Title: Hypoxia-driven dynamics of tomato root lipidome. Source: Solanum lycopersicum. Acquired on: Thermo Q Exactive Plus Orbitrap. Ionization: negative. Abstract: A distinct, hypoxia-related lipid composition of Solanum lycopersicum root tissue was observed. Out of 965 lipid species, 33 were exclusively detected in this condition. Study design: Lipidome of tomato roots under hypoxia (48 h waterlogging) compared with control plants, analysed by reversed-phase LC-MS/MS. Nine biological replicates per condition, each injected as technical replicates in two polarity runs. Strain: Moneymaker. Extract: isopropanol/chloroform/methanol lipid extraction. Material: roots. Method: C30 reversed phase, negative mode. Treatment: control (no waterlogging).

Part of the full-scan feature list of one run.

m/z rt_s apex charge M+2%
190.9279 4 5.7e6 - -
132.8667 4 3.6e6 - -
146.9376 4 1.5e6 - -
154.9733 4 7.2e5 - -
100.9322 14 2.3e6 - -
187.0969 15 7.8e5 1 -
113.9250 19 6.8e5 - -
189.9205 22 1.5e6 - -
212.9105 22 1.4e6 - -
144.9224 26 1.1e7 - -
100.9322 26 2.7e6 - -
113.9250 26 7.1e5 - -
116.9197 28 1.7e6 - -
145.9302 29 1.1e6 1 2
117.0180 29 6.9e5 - -
100.9322 41 2.8e6 - -
113.9250 42 7.1e5 - -
118.9229 43 1.5e6 - -
194.9237 43 9.6e5 - -
173.9254 45 1.2e6 1 -
113.9250 46 7.0e5 - -
193.9261 47 3.8e6 - -
192.9283 47 2.4e6 1 -
149.9359 47 1.3e6 - -
144.9224 48 1.3e7 - -
145.9226 48 1.4e6 - -
134.8935 50 1.5e7 - -
136.8906 50 4.9e6 - -
163.8965 50 2.5e6 - -
153.8676 50 2.1e6 - -
135.8937 50 1.7e6 - -
133.9224 50 7.9e5 - -
165.8936 50 7.9e5 - -
132.8991 50 7.4e5 - -
112.9843 53 7.7e7 1 1
180.9724 53 6.5e6 1 -
211.0180 53 4.2e6 1 11
110.8977 53 3.6e6 - -
248.9606 53 3.4e6 - -
238.9317 53 3.3e6 - -
170.9435 53 3.0e6 - -
152.8827 53 2.4e6 - -
264.9348 53 2.3e6 - -
229.9409 53 1.9e6 - -
244.8769 53 1.6e6 - -
268.8013 53 1.5e6 - -
210.8420 53 1.5e6 - -
233.0390 53 1.4e6 1 -
322.8934 53 1.4e6 - -
306.9196 53 1.3e6 - -
218.8738 53 1.2e6 - -
220.8709 53 1.2e6 - -
126.9039 53 1.1e6 - -
240.9288 53 1.1e6 - -
274.9630 53 1.1e6 - -
160.9145 53 1.0e6 - -
286.8618 53 1.0e6 - -
129.0545 53 1.0e6 - -
316.9483 53 9.9e5 - -
172.9405 53 9.7e5 - -
236.8451 53 9.4e5 - -
277.9083 53 9.3e5 - -
302.8359 53 9.2e5 - -
154.8798 53 8.9e5 - -
288.8590 53 8.7e5 - -
314.8619 53 8.7e5 - -
234.8480 53 8.7e5 - -
292.8071 53 8.3e5 - -
332.9223 53 8.2e5 - -
300.7492 53 7.9e5 - -
298.8877 53 7.9e5 - -
256.9031 53 7.8e5 - -
278.8300 53 7.6e5 - -
162.9116 53 7.2e5 - -
228.8133 53 7.1e5 - -
280.9087 53 7.1e5 - -
139.0060 54 1.7e7 1 4
102.9555 54 1.6e7 1 37
128.9584 54 1.4e7 1 8
213.9635 54 7.9e6 1 8
110.9745 54 7.8e6 - -
108.9007 54 5.2e6 - -
118.9295 54 4.2e6 - -
269.0438 54 3.7e6 1 29
241.0121 54 3.4e6 1 30
279.0725 54 3.0e6 1 -
150.8857 54 2.6e6 - -
254.9059 54 2.3e6 - -
228.9028 54 2.1e6 - -
251.0410 54 2.1e6 - -
284.7753 54 1.8e6 - -
219.0144 54 1.7e6 1 -
196.9465 54 1.6e6 - -
230.8998 54 1.5e6 - -
312.8647 54 1.5e6 - -
120.9265 54 1.4e6 - -
332.0595 54 1.4e6 - -
119.9457 54 1.3e6 - -
286.7724 54 1.3e6 - -
296.8906 54 1.3e6 - -
226.8161 54 1.2e6 - -
208.8449 54 1.2e6 - -
215.0325 54 1.1e6 - -
246.8741 54 1.1e6 - -
282.7782 54 1.0e6 - -
304.8330 54 1.0e6 - -
294.8041 54 1.0e6 - -
224.8191 54 9.9e5 - -
233.0666 54 9.8e5 - -
168.8568 54 9.2e5 - -
166.8598 54 8.4e5 - -
186.9176 54 8.1e5 - -
270.8800 54 7.4e5 - -
173.0084 54 7.4e5 - -
338.8673 54 7.3e5 - -
218.1032 54 7.2e5 - -
132.8667 56 9.0e5 - -
145.0397 57 1.6e6 - -
208.9855 57 8.3e5 - -
137.0233 59 1.6e7 1 4
170.8325 59 1.1e7 - -
444.9461 59 1.1e7 - -
168.8355 59 7.5e6 - -
172.8294 59 6.4e6 1 37
179.0278 59 2.9e6 1 -
173.0812 59 2.2e6 - -
180.8614 59 1.9e6 - -
178.8644 59 1.7e6 - -
134.8741 59 1.3e6 - -
190.8903 59 9.8e5 - -
247.0549 59 9.6e5 - -
291.0814 59 8.6e5 - -
268.0598 59 8.1e5 - -
182.8586 59 7.0e5 - -
134.0058 59 6.8e5 - -
121.0283 61 1.1e7 1 -
187.0970 61 3.2e6 1 -
269.1398 61 3.1e6 1 -
305.0970 61 2.3e6 1 -
144.0445 61 1.8e6 - -
115.0195 61 1.6e6 - -
325.0591 61 1.6e6 - -
342.0881 61 1.3e6 - -
365.1097 61 1.3e6 - -
188.8933 61 1.3e6 - -
151.0391 61 9.8e5 - -
161.0254 61 9.7e5 - -
199.0971 61 8.8e5 - -
225.1131 61 8.6e5 - -
176.8254 61 7.9e5 - -
266.9106 61 6.8e5 - -
138.0186 62 7.8e6 1 -
198.9222 62 7.7e6 1 57
333.1283 62 7.5e6 1 4
163.0326 62 7.2e6 1 5
209.0387 62 5.8e6 1 4
201.1128 62 4.1e6 1 -
145.0860 62 3.5e6 1 -
154.9319 62 3.4e6 - -
250.0480 62 3.0e6 1 11
202.9180 62 2.9e6 - -
219.0595 62 2.7e6 1 -
131.0603 62 2.5e6 1 -
185.0813 62 2.4e6 - -
211.0973 62 2.2e6 - -
156.9288 62 1.9e6 1 66
131.0702 62 1.8e6 - -
242.1762 62 1.5e6 - -
205.0328 62 1.4e6 - -
263.0863 62 1.3e6 1 -
174.9554 62 1.2e6 - -
215.1286 62 1.1e6 - -
110.9417 62 8.8e5 - -
345.1282 62 8.4e5 - -
204.0365 62 8.4e5 - -
287.1505 62 7.2e5 - -
331.1226 62 6.9e5 - -
159.0267 62 6.9e5 - -
262.9591 62 6.7e5 - -
232.0437 64 3.4e7 1 4
188.0282 64 1.4e7 1 4
150.0009 64 1.3e7 1 5
159.1018 64 2.1e6 - -
329.2338 64 1.9e6 1 -
327.2181 64 1.4e6 1 -
160.9346 64 1.3e6 - -
171.1019 64 1.1e6 - -
171.9462 64 9.6e5 - -
325.2026 64 8.3e5 - -
169.0862 64 7.3e5 - -
357.1284 64 6.9e5 1 -
443.2657 64 6.9e5 - -
315.1277 65 4.4e7 1 4
158.9746 65 3.4e7 1 3
165.9782 65 3.2e7 1 9
329.1334 65 1.6e7 1 2
221.0817 65 7.5e6 1 -
159.9747 65 3.8e6 1 -
116.9196 65 2.6e6 - -
152.0344 65 2.6e6 - -
227.1288 65 1.6e6 - -
156.9801 65 1.4e6 - -
228.9844 65 1.2e6 - -
489.1164 65 1.1e6 1 -
443.1263 65 1.1e6 - -
229.1444 65 1.0e6 - -
249.1533 65 1.0e6 - -
241.1446 65 9.5e5 - -
303.1453 65 8.1e5 - -
323.2232 67 5.9e6 1 -
173.1176 67 3.0e6 1 -
181.9734 67 2.7e6 - -
253.1448 67 2.1e6 1 -
183.1020 67 2.0e6 1 -
237.0704 67 1.1e6 - -
295.1554 67 8.8e5 - -
199.0760 67 8.3e5 - -
375.1752 68 2.8e6 1 -
193.0865 68 2.6e6 - -
247.0912 68 2.1e6 1 -
309.2076 68 1.2e6 1 -
223.1339 68 1.1e6 - -
357.2288 68 9.1e5 - -
243.1602 68 7.3e5 - -
293.1763 70 9.9e7 1 2
267.1606 70 9.3e6 1 -
339.2181 70 4.9e6 1 -
407.1693 70 4.5e6 1 -
236.1055 70 4.2e6 1 -
187.1334 70 4.0e6 1 -
141.0911 70 3.5e6 1 -
339.1817 70 3.3e6 1 -
221.1545 70 2.9e6 1 -
309.1712 70 2.9e6 1 -
261.1072 70 2.4e6 1 -
220.1465 70 1.8e6 - -
251.1655 70 1.1e6 - -
321.2075 70 1.0e6 1 -
209.1180 70 9.7e5 - -
438.0993 70 9.7e5 1 -
453.1596 70 9.1e5 1 -
393.1015 70 9.1e5 - -
561.3442 70 8.4e5 - -
299.1326 70 7.9e5 - -
257.1761 70 7.5e5 - -
265.1482 72 2.3e8 1 4
239.1289 72 6.4e6 1 -
297.1533 72 4.3e6 1 -
341.2337 72 1.4e6 - -
311.2234 72 1.3e6 1 -
395.1804 72 1.2e6 1 -
329.1611 72 1.1e6 - -
293.0872 72 1.0e6 - -
401.0123 72 9.9e5 - -
277.1846 72 8.2e5 - -
116.9059 73 2.1e7 1 101
296.0325 73 1.1e7 1 10
120.9000 73 7.5e6 - -
663.3518 73 2.0e6 1 9
170.8325 73 1.8e6 - -
134.8935 73 1.6e6 - -
168.8354 73 1.3e6 - -
367.1918 73 1.3e6 - -
275.1228 73 1.0e6 1 -
399.1753 73 9.8e5 1 -
172.8294 73 9.1e5 - -
122.8970 73 7.1e5 - -
179.1071 75 1.5e7 1 -
397.1959 75 1.3e7 1 4
225.1131 75 7.9e5 - -
557.1790 75 7.2e5 1 -
112.9843 78 1.6e7 - -
132.9223 79 6.8e6 - -
116.9196 79 2.7e6 - -
508.1805 79 1.1e6 1 -
440.1931 79 9.8e5 1 -
309.1746 84 1.8e6 1 -
112.9843 86 1.6e7 - -
311.1692 86 2.7e6 1 2
328.0047 86 2.1e6 1 12
511.1889 86 1.1e6 - -
193.9261 88 4.4e6 - -
100.9323 89 5.8e6 - -
257.0489 92 8.0e5 - -
302.0467 92 7.3e5 1 -
192.9283 94 2.8e6 - -
323.2232 96 2.1e6 - -
325.0592 96 1.5e6 1 10
421.2272 96 1.1e6 1 -
194.9237 96 1.1e6 - -
353.2009 97 9.4e5 1 -
142.9280 97 8.6e5 - -
485.2486 99 1.0e6 1 5
317.1333 102 9.1e6 1 4
113.9250 104 1.5e6 - -
117.9179 104 9.0e5 - -
293.1797 108 2.1e7 1 5
132.9223 108 9.5e6 - -
116.9198 108 3.4e6 - -
295.2282 108 1.5e6 - -
142.9280 108 1.1e6 - -
100.9323 110 7.2e6 - -
145.9226 110 2.6e6 - -
189.9205 110 2.0e6 - -
149.9359 110 1.6e6 - -
173.9255 110 7.8e5 - -
116.9197 112 3.8e6 - -
233.1547 112 2.0e6 1 -
413.1909 115 4.0e6 1 4
303.1541 116 2.7e6 - -
443.2016 116 1.2e6 1 5
142.9279 118 8.9e5 - -
117.9351 118 8.8e5 - -
112.9843 128 1.4e7 - -
100.9322 132 6.1e6 - -
564.3312 134 1.4e6 1 -
325.1847 135 1.8e6 - -
142.9279 135 9.8e5 - -
133.9225 139 1.2e6 - -
476.2787 142 1.4e6 1 -
250.1450 144 1.1e6 1 -
116.9197 145 3.2e6 - -
317.1696 145 2.7e6 1 5
113.9250 145 1.5e6 - -
117.9178 145 8.1e5 - -
100.9323 147 6.3e6 - -
465.2585 150 2.4e6 1 4
113.9250 153 1.4e6 - -
100.9322 155 6.1e6 - -
353.2127 163 8.4e6 1 4
117.9351 164 8.5e5 - -
469.2864 166 1.1e6 1 -
339.2003 169 1.2e6 1 4
485.2815 175 1.0e6 1 5
142.9279 179 9.3e5 - -
540.3313 183 2.2e6 1 5
113.9250 187 1.4e6 - -
117.9178 188 8.7e5 - -
100.9322 190 6.9e6 - -
142.9279 190 1.0e6 - -
101.9324 190 1.0e6 - -
114.9328 190 7.4e5 - -
112.9843 191 1.5e7 - -
452.2788 191 2.3e6 1 4
501.2588 198 1.6e6 1 5
573.3908 199 3.2e6 1 5
100.9322 206 7.0e6 - -
485.3382 206 6.0e6 1 5
401.2337 206 1.1e6 1 4
117.9178 206 9.4e5 - -
469.2532 209 7.6e5 1 -
321.2107 212 4.5e6 1 4
488.2270 214 7.5e5 1 -
554.3466 214 7.1e5 1 12
345.2008 215 1.0e6 1 -
219.1750 217 7.9e7 1 1
134.8935 217 2.7e6 - -
265.1811 217 2.4e6 1 -
320.0786 218 1.0e7 1 9
293.1761 218 1.8e6 1 -
232.0436 218 1.3e6 1 5
187.0969 218 8.6e5 1 -
136.8905 226 8.8e5 - -
113.9249 230 1.4e6 - -
117.9350 230 1.2e6 - -
145.9302 230 1.1e6 - -
100.9322 234 6.6e6 - -
303.8987 241 1.1e6 - -
133.9224 242 9.9e5 - -
117.9178 242 8.2e5 - -
113.9249 245 1.5e6 - -
117.9178 257 8.8e5 - -
133.9224 258 9.9e5 - -
100.9322 264 6.6e6 - -
339.2331 264 3.5e6 1 3
133.9224 266 9.7e5 - -
409.2322 268 3.6e6 1 4
533.3210 276 1.9e6 1 7
114.9328 287 7.2e5 - -
199.8505 293 1.3e6 - -
100.9322 298 6.9e6 - -
419.3018 306 1.0e6 1 -
100.9322 307 6.5e6 - -
133.9227 307 1.1e6 - -
117.9178 312 9.7e5 - -
100.9322 314 7.6e6 - -
100.9246 315 6.8e5 - -
132.9223 320 1.0e7 1 -
100.9322 320 8.0e6 - -
165.9781 320 5.3e6 1 10
101.9323 320 1.1e6 - -
113.9249 329 1.6e6 - -
133.9224 329 1.2e6 - -
349.2422 329 7.6e5 1 -
156.9801 331 1.5e6 1 15
117.9178 331 9.0e5 - -
379.1585 333 7.9e5 1 -
424.1563 334 8.6e5 1 5
117.9178 344 9.0e5 - -
113.9249 345 1.5e6 - -
